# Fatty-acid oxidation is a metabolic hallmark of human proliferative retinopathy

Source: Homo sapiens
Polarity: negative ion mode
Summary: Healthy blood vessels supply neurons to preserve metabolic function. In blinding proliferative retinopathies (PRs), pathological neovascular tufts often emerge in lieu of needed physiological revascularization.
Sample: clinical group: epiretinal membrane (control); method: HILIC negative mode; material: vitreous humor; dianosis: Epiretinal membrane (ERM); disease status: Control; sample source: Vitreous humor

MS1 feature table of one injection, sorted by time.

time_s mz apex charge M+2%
212 101.072 2.5e5 - -
212 408.284 5.3e5 - -
212 406.250 2.1e5 - -
212 249.977 1.7e5 - -
212 635.360 3.3e5 - -
212 382.202 1.8e5 - -
213 119.054 3.1e5 - -
213 281.062 2.2e5 - -
213 103.004 2.1e5 - -
213 673.030 3.9e5 - -
213 523.037 3.7e5 - -
213 551.359 2.5e5 - -
214 493.318 3.2e5 - -
214 456.017 1.8e5 - -
214 709.353 2.1e5 - -
214 214.082 3.9e5 - -
214 175.051 2.1e5 - -
214 693.385 1.9e5 - -
214 212.085 4.3e5 - -
215 185.007 3.9e5 - -
215 174.059 2.7e5 - -
215 288.014 2.7e5 - -
215 385.008 2.5e5 - -
215 87.009 1.9e5 - -
215 75.009 1.9e5 - -
215 439.307 1.8e5 - -
215 262.070 1.6e6 - -
215 196.029 7.8e5 - -
215 141.029 5.0e5 - -
215 212.085 4.4e5 - -
215 366.055 3.0e5 - -
215 305.041 2.6e5 - -
215 448.058 2.3e5 - -
216 284.052 4.3e5 - -
216 206.011 1.4e6 - -
216 126.003 4.6e5 - -
216 344.073 4.2e5 - -
216 131.071 3.4e5 - -
216 592.029 2.0e5 - -
216 169.017 3.0e5 - -
216 202.049 2.4e5 - -
216 370.017 2.1e5 - -
216 535.328 1.6e5 - -
216 408.265 1.6e5 - -
216 225.080 4.6e5 - -
216 413.003 2.8e5 - -
216 82.003 2.3e5 - -
216 452.020 1.8e5 - -
217 426.076 1.8e5 - -
217 530.061 1.5e5 - -
217 188.987 2.3e5 - -
217 200.062 2.0e5 - -
217 83.011 1.9e5 - -
217 305.005 3.1e5 - -
217 223.009 2.7e5 - -
217 349.013 2.2e5 - -
217 263.073 2.1e5 - -
217 461.291 1.8e5 - -
217 175.035 2.6e5 - -
217 391.239 1.9e5 - -
218 143.991 8.2e5 - -
218 495.304 2.7e5 - -
218 416.270 2.1e5 - -
218 420.265 2.1e5 - -
218 178.088 1.5e5 - -
218 510.025 2.4e5 - -
218 160.911 1.8e5 - -
218 485.024 1.7e5 - -
218 124.991 1.7e6 - -
218 212.085 4.0e5 - -
218 431.016 1.9e5 - -
219 122.022 3.8e5 - -
219 299.006 2.2e5 - -
219 390.255 4.4e5 - -
219 432.265 2.4e5 - -
219 250.108 1.9e5 - -
219 701.027 2.6e5 - -
219 76.970 2.5e5 - -
219 156.963 2.4e5 - -
219 114.025 1.5e5 - -
220 119.017 8.3e5 - -
220 617.349 3.6e5 - -
220 643.365 1.8e5 - -
220 508.317 3.6e5 - -
220 179.056 2.5e5 - -
220 303.005 2.1e5 - -
220 448.260 1.6e5 - -
220 453.286 1.6e5 - -
220 364.239 5.8e5 - -
220 418.249 1.7e5 - -
220 212.085 3.7e5 - -
220 501.117 2.1e5 - -
221 346.019 3.9e5 - -
221 176.984 3.8e5 - -
221 141.031 3.7e5 - -
221 140.998 3.6e5 - -
221 141.002 3.4e5 - -
221 141.037 2.6e5 - -
221 264.016 2.2e5 - -
221 141.034 2.0e5 - -
221 509.314 1.8e5 - -
221 220.065 1.8e5 - -
221 468.286 6.8e5 - -
221 177.047 3.1e5 - -
221 305.041 2.5e5 - -
221 729.362 1.8e5 - -
221 287.098 1.6e5 - -
221 131.083 6.3e5 - -
221 337.111 4.9e5 - -
221 140.992 2.4e5 - -
221 214.082 2.4e5 - -
221 154.947 2.3e5 - -
221 299.006 2.1e5 - -
221 141.043 2.5e5 - -
221 142.012 1.5e5 - -
222 213.074 3.7e5 - -
222 492.286 3.1e5 - -
222 205.054 2.1e5 - -
222 434.299 3.8e5 - -
222 212.086 3.6e5 - -
222 174.059 3.3e5 - -
222 174.108 2.8e5 - -
222 716.045 2.6e5 - -
222 374.014 2.2e5 - -
222 673.378 1.7e5 - -
222 467.011 1.7e5 - -
222 212.064 4.2e5 - -
222 414.254 2.8e5 - -
222 510.297 2.1e5 - -
222 447.276 1.7e5 - -
222 507.295 1.6e5 - -
222 112.986 2.8e5 - -
223 255.108 1.8e6 1 -
223 347.213 1.8e5 - -
223 108.996 4.9e5 - -
223 141.029 4.4e5 - -
223 419.114 4.0e5 - -
223 385.008 2.4e5 - -
223 278.154 2.2e5 - -
223 253.021 2.0e5 - -
223 535.328 1.6e5 - -
223 489.284 2.7e5 - -
223 223.009 2.7e5 - -
223 317.021 2.4e5 - -
223 285.047 2.2e5 - -
223 432.265 1.8e5 - -
224 619.347 1.7e5 - -
224 212.085 3.7e5 - -
224 538.346 1.9e5 - -
224 481.318 3.7e5 - -
224 482.302 2.9e5 - -
224 254.961 2.1e5 - -
224 305.009 1.9e5 - -
224 328.985 1.8e5 - -
224 188.018 1.7e5 - -
224 476.339 1.7e5 - -
225 206.994 3.7e5 - -
225 195.051 3.5e5 - -
225 211.059 2.9e5 - -
225 303.005 2.1e5 - -
225 383.234 1.8e5 - -
225 480.286 1.5e5 - -
225 141.006 3.4e5 - -
225 486.315 3.3e5 - -
225 661.375 1.7e5 - -
226 214.049 2.3e5 - -
226 136.991 1.9e5 - -
226 304.170 1.8e5 - -
226 176.039 1.8e5 - -
226 469.288 1.7e5 - -
226 365.223 5.2e5 - -
226 242.176 3.0e5 - -
226 278.154 2.3e5 - -
226 527.323 1.6e5 - -
226 425.292 6.3e5 - -
226 267.091 2.5e5 - -
226 158.912 2.2e5 - -
226 114.020 1.8e5 - -
226 727.364 1.8e5 - -
226 101.061 1.7e5 - -
226 334.144 1.5e5 - -
226 213.049 9.0e5 - -
226 537.344 5.3e5 - -
226 331.000 4.0e5 - -
226 113.036 3.4e5 - -
226 138.020 1.5e5 - -
227 214.079 2.4e5 - -
227 186.974 7.2e5 - -
227 212.085 3.8e5 - -
227 381.009 2.0e5 - -
227 295.053 1.7e5 - -
227 131.046 1.5e6 - -
227 192.070 6.1e5 - -
227 450.295 1.7e5 - -
227 459.313 1.6e5 - -
228 599.382 2.5e5 - -
228 220.065 1.9e5 - -
228 377.056 1.7e5 - -
228 125.995 1.6e5 - -
228 469.270 1.6e5 - -
228 523.328 1.8e5 - -
228 382.202 1.7e5 - -
228 451.307 1.7e5 - -
228 73.029 1.7e5 - -
228 137.036 1.6e5 - -
228 208.073 1.3e6 - -
228 211.064 5.7e5 - -
228 463.307 4.5e5 - -
228 500.330 1.7e5 - -
228 456.017 1.6e5 - -
228 569.371 1.6e5 - -
228 261.127 1.5e5 - -
229 485.313 1.2e6 - -
229 249.977 2.0e5 - -
229 535.328 1.8e5 - -
229 236.065 1.1e6 1 -
229 258.047 3.5e5 - -
229 385.008 2.1e5 - -
229 495.007 1.8e5 - -
229 673.377 1.7e5 - -
229 509.313 1.6e5 - -
229 253.075 5.2e5 - -
229 286.105 3.9e5 - -
229 101.024 3.8e5 - -
229 435.276 3.3e5 - -
229 493.318 3.1e5 - -
229 246.981 2.3e5 - -
229 340.051 2.0e5 - -
229 248.997 2.0e5 - -
229 339.050 1.5e5 - -
230 554.372 3.0e5 - -
230 450.323 1.8e5 - -
230 117.001 1.7e5 - -
230 200.989 2.6e5 - -
230 329.128 2.4e5 - -
230 209.073 2.3e5 - -
230 83.011 1.5e5 - -
231 267.046 3.9e5 - -
231 133.051 5.5e5 - -
231 467.302 5.4e5 - -
231 212.086 3.5e5 - -
231 497.313 2.7e5 - -
231 442.271 2.7e5 - -
231 157.048 1.7e5 - -
231 270.102 1.6e5 - -
231 435.276 2.8e5 - -
231 257.070 2.5e5 - -
231 230.065 2.4e5 - -
231 433.297 1.6e6 - -
231 112.986 2.9e5 - -
231 414.255 2.0e5 - -
231 140.992 2.0e5 - -
231 451.307 1.9e5 - -
231 172.023 1.8e5 - -
231 506.302 1.7e5 - -
232 268.042 5.2e5 - -
232 229.069 3.0e5 - -
232 175.051 2.1e5 - -
232 178.087 1.5e5 - -
232 528.355 1.5e5 - -
232 471.297 1.5e5 - -
232 432.048 4.9e5 - -
232 514.051 1.6e5 - -
232 195.058 1.6e5 - -
232 525.344 1.0e6 - -
232 104.043 8.3e5 - -
232 494.302 7.5e5 - -
232 74.025 3.8e5 - -
232 349.050 3.6e5 - -
232 489.284 1.9e5 - -
232 290.023 1.8e5 - -
232 114.025 1.7e5 - -
232 160.922 3.4e5 - -
232 431.053 2.5e5 - -
232 141.001 2.0e5 - -
232 105.044 1.7e5 - -
233 142.023 4.1e5 - -
233 121.030 2.3e5 - -
233 553.338 2.0e5 - -
233 216.049 9.1e5 - -
233 130.051 7.6e5 - -
233 217.003 7.1e5 - -
233 350.045 4.1e5 - -
233 212.054 2.9e5 - -
233 254.961 2.2e5 - -
233 299.006 2.2e5 - -
233 381.009 1.6e5 - -
233 157.033 1.6e5 - -
233 543.354 1.5e5 - -
233 213.075 3.2e5 - -
233 526.346 3.0e5 - -
234 643.364 1.6e5 - -
234 533.231 1.5e5 - -
234 177.023 1.9e5 - -
234 155.002 8.3e5 - -
234 162.920 3.8e5 - -
234 88.040 2.5e5 - -
234 507.215 1.6e5 - -
234 663.048 1.6e5 - -
235 581.044 4.0e5 - -
235 527.323 1.7e5 - -
235 239.015 2.7e5 - -
235 485.024 2.3e5 - -
235 499.040 8.9e5 1 -
235 439.019 3.9e5 - -
235 212.085 3.6e5 - -
235 403.021 2.4e5 - -
235 100.497 1.7e5 - -
235 486.297 1.5e5 - -
236 275.012 8.2e5 - -
236 357.016 5.8e5 - -
236 193.010 5.4e5 - -
236 321.018 3.5e5 - -
236 529.050 2.4e5 - -
236 242.065 1.7e5 - -
236 104.352 1.6e5 - -
236 530.341 2.3e5 - -
236 526.988 2.2e5 - -
236 557.001 1.8e5 - -
236 164.464 1.7e5 - -
236 192.931 9.7e5 - -
236 129.017 7.6e5 - -
236 365.045 6.6e5 - -
236 211.020 5.2e5 - -
236 212.065 3.7e5 - -
236 108.991 2.4e5 - -
236 172.598 1.8e5 - -
236 585.365 1.6e5 - -
236 190.933 1.0e6 - -
236 447.048 5.1e5 - -
236 256.532 4.0e5 - -
236 584.382 3.8e5 - -
236 472.281 3.5e5 - -
236 293.023 3.0e5 - -
236 598.397 2.0e5 - -
236 402.975 1.7e5 - -
237 143.032 1.3e6 - -
237 529.339 1.0e6 - -
237 283.041 9.5e5 - -
237 169.990 6.3e5 - -
237 444.985 4.7e5 - -
237 581.371 3.9e5 1 -
237 395.055 3.8e5 - -
237 512.312 3.4e5 - -
237 474.995 3.1e5 - -
237 503.279 2.8e5 - -
237 604.896 2.6e5 - -
237 320.972 2.6e5 - -
237 394.990 2.0e5 - -
237 332.971 1.9e5 - -
237 517.294 1.8e5 - -
237 555.356 1.4e6 1 -
237 362.982 9.7e5 - -
237 198.976 9.6e5 - -
237 310.989 6.0e5 - -
237 282.976 5.6e5 - -
237 473.266 3.5e5 - -
237 241.031 3.5e5 - -
237 583.351 3.3e5 - -
237 117.372 2.9e5 - -
237 569.335 2.6e5 - -
237 250.968 2.6e5 - -
237 312.987 2.6e5 - -
237 539.325 2.1e5 - -
237 526.290 1.9e5 - -
237 558.367 1.9e5 - -
237 501.299 1.8e5 - -
237 536.312 1.8e5 - -
237 550.329 1.8e5 - -
237 540.306 1.8e5 - -
237 230.983 1.7e5 - -
237 76.842 1.7e5 - -
237 238.968 1.6e5 - -
237 689.416 1.5e5 - -
237 152.033 1.5e5 - -
237 313.052 1.6e6 1 -
237 280.979 1.3e6 - -
237 498.297 8.7e5 - -
237 524.312 8.6e5 1 -
237 567.356 8.6e5 1 -
237 571.350 4.8e5 1 -
237 425.066 4.8e5 - -
237 557.335 4.5e5 1 -
237 173.032 4.4e5 - -
237 269.088 4.0e5 - -
237 364.979 3.7e5 - -
237 538.327 3.2e5 - -
237 212.086 3.1e5 - -
237 522.296 2.9e5 - -
237 329.128 2.7e5 - -
237 597.366 2.1e5 - -
237 423.003 1.9e5 - -
237 111.006 1.7e5 - -
237 528.307 1.7e5 - -
237 174.002 6.9e5 - -
237 392.993 5.4e5 - -
237 338.938 4.2e5 - -
237 277.005 3.9e5 - -
237 283.086 2.4e5 - -
237 160.999 2.2e5 - -
